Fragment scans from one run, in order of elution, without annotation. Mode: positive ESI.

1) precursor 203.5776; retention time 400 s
mz=201.0721 int=999
mz=187.0666 int=813
mz=178.0588 int=725
mz=168.0551 int=225
mz=190.0678 int=225
mz=202.0722 int=212
mz=181.0604 int=168
mz=160.0512 int=164
mz=184.1040 int=155
mz=201.0970 int=150

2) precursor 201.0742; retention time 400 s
mz=201.0779 int=999
mz=187.0638 int=447
mz=178.0593 int=422
mz=161.0543 int=341
mz=176.9809 int=333
mz=194.9787 int=268
mz=198.0529 int=252
mz=145.0965 int=227
mz=168.0472 int=227
mz=176.0236 int=227

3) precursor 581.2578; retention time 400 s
mz=581.2576 int=999
mz=337.1089 int=126
mz=338.1073 int=33
mz=395.1721 int=33
mz=500.8156 int=25
mz=538.8273 int=25
mz=355.1378 int=25
mz=433.4067 int=23
mz=187.0943 int=23
mz=326.8594 int=23

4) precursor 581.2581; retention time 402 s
mz=581.2589 int=999
mz=169.0486 int=96
mz=579.2529 int=74
mz=549.7996 int=60
mz=522.5052 int=56
mz=337.0969 int=54
mz=368.8818 int=52
mz=531.0289 int=46
mz=300.1090 int=45
mz=292.8973 int=42

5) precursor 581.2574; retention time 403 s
mz=581.2579 int=999
mz=333.4106 int=191
mz=538.5279 int=180
mz=164.9967 int=166
mz=275.2501 int=126
mz=295.8714 int=126
mz=444.9785 int=126
mz=329.3882 int=115
mz=337.1078 int=115
mz=455.2879 int=115

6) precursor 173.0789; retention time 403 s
mz=173.0822 int=999
mz=150.0146 int=587
mz=132.0049 int=183
mz=148.9824 int=119
mz=88.0132 int=115
mz=148.9653 int=102
mz=149.9827 int=94
mz=161.0405 int=89
mz=109.0989 int=72
mz=149.9418 int=68

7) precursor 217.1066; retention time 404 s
mz=212.0717 int=999
mz=203.0679 int=475
mz=195.0540 int=452
mz=161.0391 int=285
mz=213.0647 int=194
mz=153.0799 int=154
mz=174.9819 int=154
mz=193.1019 int=154
mz=203.2408 int=154
mz=215.0771 int=154

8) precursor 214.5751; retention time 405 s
mz=212.0721 int=999
mz=203.0683 int=400
mz=191.0485 int=187
mz=108.1274 int=134
mz=128.0658 int=119
mz=161.0441 int=112
mz=184.0413 int=103
mz=198.9716 int=100
mz=140.9117 int=94
mz=171.0468 int=94

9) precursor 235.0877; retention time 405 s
mz=212.0698 int=999
mz=203.0628 int=809
mz=221.0782 int=355
mz=222.0831 int=135
mz=230.9437 int=121
mz=175.0346 int=117
mz=184.0408 int=117
mz=211.9491 int=117
mz=224.0856 int=113
mz=193.0405 int=110

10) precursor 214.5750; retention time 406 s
mz=203.0668 int=999
mz=212.0703 int=835
mz=162.0096 int=284
mz=211.9442 int=200
mz=202.9264 int=196
mz=170.0378 int=168
mz=184.0452 int=148
mz=188.0275 int=136
mz=181.0301 int=128
mz=204.1106 int=128

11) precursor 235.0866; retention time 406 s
mz=203.0685 int=999
mz=212.0706 int=622
mz=226.0809 int=461
mz=221.0768 int=278
mz=174.9659 int=114
mz=193.1025 int=114
mz=219.9527 int=114
mz=213.0804 int=108
mz=136.1316 int=102
mz=159.0248 int=93

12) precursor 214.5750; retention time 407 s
mz=203.0700 int=999
mz=212.0716 int=623
mz=162.0109 int=615
mz=163.0142 int=512
mz=141.0731 int=350
mz=170.0387 int=333
mz=137.0170 int=299
mz=129.0731 int=290
mz=152.0329 int=282
mz=198.0670 int=273

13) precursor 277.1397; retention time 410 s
mz=277.1392 int=999
mz=156.0372 int=140
mz=149.0118 int=95
mz=234.9531 int=64
mz=211.9843 int=58
mz=248.0116 int=52
mz=131.0045 int=47
mz=229.9967 int=38
mz=240.0986 int=38
mz=93.0220 int=35

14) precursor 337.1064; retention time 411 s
mz=337.1083 int=999
mz=335.1220 int=116
mz=308.9146 int=109
mz=291.9246 int=77
mz=81.0731 int=74
mz=236.9780 int=74
mz=167.0276 int=70
mz=329.8600 int=70
mz=295.1560 int=68
mz=277.1521 int=63

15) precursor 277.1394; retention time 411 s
mz=277.1396 int=999
mz=156.0368 int=185
mz=149.0138 int=62
mz=167.0244 int=55
mz=131.0049 int=40
mz=229.9958 int=34
mz=196.1120 int=27
mz=147.0312 int=26
mz=191.0235 int=22
mz=234.9516 int=17

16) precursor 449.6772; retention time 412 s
mz=130.0509 int=999
mz=277.1444 int=392
mz=84.0440 int=259
mz=350.8794 int=236
mz=441.1658 int=196
mz=197.0667 int=161
mz=367.0885 int=156
mz=257.0207 int=147
mz=243.0424 int=143
mz=397.8487 int=143

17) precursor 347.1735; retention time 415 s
mz=347.1748 int=999
mz=228.0568 int=154
mz=248.9478 int=92
mz=156.0441 int=74
mz=311.0605 int=64
mz=176.0400 int=62
mz=200.0497 int=62
mz=182.0366 int=56
mz=266.1526 int=54
mz=202.9418 int=52

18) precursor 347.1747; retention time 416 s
mz=347.1727 int=999
mz=156.0368 int=235
mz=149.0160 int=57
mz=131.0047 int=56
mz=284.0104 int=55
mz=237.0688 int=54
mz=233.0352 int=48
mz=165.0820 int=45
mz=339.8848 int=45
mz=195.0190 int=37

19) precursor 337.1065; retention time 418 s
mz=337.1032 int=999
mz=308.9097 int=119
mz=317.9519 int=116
mz=96.0708 int=108
mz=289.0931 int=92
mz=285.0673 int=71
mz=313.9215 int=71
mz=107.0849 int=66
mz=147.1166 int=66
mz=192.9895 int=66

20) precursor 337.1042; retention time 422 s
mz=335.1252 int=999
mz=294.9095 int=80
mz=274.9604 int=70
mz=219.0018 int=63
mz=311.9070 int=61
mz=272.9839 int=59
mz=227.9696 int=55
mz=307.0738 int=55
mz=335.2215 int=54
mz=256.9190 int=50

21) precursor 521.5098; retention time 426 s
mz=507.5003 int=999
mz=498.4987 int=733
mz=453.9467 int=243
mz=238.9365 int=174
mz=489.3083 int=162
mz=508.0078 int=162
mz=438.8132 int=154
mz=518.8634 int=143
mz=392.4446 int=139
mz=497.8098 int=139

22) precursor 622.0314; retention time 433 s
mz=622.0294 int=999
mz=287.9463 int=102
mz=380.8496 int=97
mz=500.7550 int=97
mz=227.9403 int=91
mz=459.1958 int=91
mz=455.8125 int=88
mz=525.7885 int=84
mz=384.9250 int=77
mz=331.9801 int=75

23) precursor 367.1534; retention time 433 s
mz=367.1573 int=999
mz=365.1389 int=616
mz=365.3118 int=235
mz=202.9599 int=110
mz=300.1553 int=110
mz=339.2271 int=110
mz=305.2144 int=106
mz=142.0109 int=103
mz=303.1553 int=103
mz=360.3734 int=97

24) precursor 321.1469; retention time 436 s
mz=321.1498 int=999
mz=281.1664 int=330
mz=281.0777 int=145
mz=233.0716 int=142
mz=290.9709 int=127
mz=309.1329 int=127
mz=225.1485 int=124
mz=281.0591 int=120
mz=188.1502 int=113
mz=204.1823 int=113

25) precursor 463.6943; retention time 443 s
mz=463.6939 int=999
mz=130.0519 int=179
mz=84.0448 int=135
mz=459.2237 int=130
mz=399.1671 int=97
mz=455.1818 int=91
mz=460.2265 int=67
mz=455.6823 int=66
mz=177.0330 int=65
mz=426.6972 int=57

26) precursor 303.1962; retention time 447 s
mz=215.9984 int=999
mz=146.1012 int=913
mz=285.2545 int=856
mz=259.0958 int=828
mz=262.1195 int=828
mz=269.9589 int=799
mz=183.0169 int=742
mz=143.1101 int=714
mz=231.0208 int=714
mz=83.0243 int=657

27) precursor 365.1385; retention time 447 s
mz=365.1346 int=999
mz=226.9508 int=160
mz=363.2485 int=144
mz=301.1462 int=120
mz=322.1467 int=114
mz=318.9482 int=104
mz=343.0399 int=104
mz=358.9198 int=104
mz=260.9352 int=100
mz=284.0174 int=97

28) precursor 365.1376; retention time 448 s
mz=365.1370 int=999
mz=299.9124 int=155
mz=309.8289 int=103
mz=341.8779 int=100
mz=105.0346 int=92
mz=326.8772 int=86
mz=348.8848 int=83
mz=238.9129 int=80
mz=308.9074 int=80
mz=363.2890 int=80

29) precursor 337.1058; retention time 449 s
mz=337.1083 int=999
mz=224.9504 int=135
mz=137.1222 int=111
mz=252.1368 int=108
mz=270.9458 int=108
mz=334.9777 int=93
mz=233.8983 int=87
mz=302.9439 int=78
mz=276.9178 int=75
mz=285.1235 int=75

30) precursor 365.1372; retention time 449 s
mz=365.1386 int=999
mz=339.8820 int=118
mz=275.8978 int=114
mz=164.9933 int=111
mz=329.2809 int=104
mz=363.2990 int=104
mz=337.4125 int=97
mz=249.2771 int=93
mz=318.9813 int=90
mz=340.8240 int=90

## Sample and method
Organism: Citrus sinensis
Mass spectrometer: maXis 4G
Preparation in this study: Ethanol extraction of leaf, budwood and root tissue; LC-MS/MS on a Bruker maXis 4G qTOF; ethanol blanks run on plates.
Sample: strain: Hamlin scion; health: Survivor; disease rating: 1; setting: orchard grove; material: Leaf; extract: ethanol; genotype: rootstock Swingle
Dataset: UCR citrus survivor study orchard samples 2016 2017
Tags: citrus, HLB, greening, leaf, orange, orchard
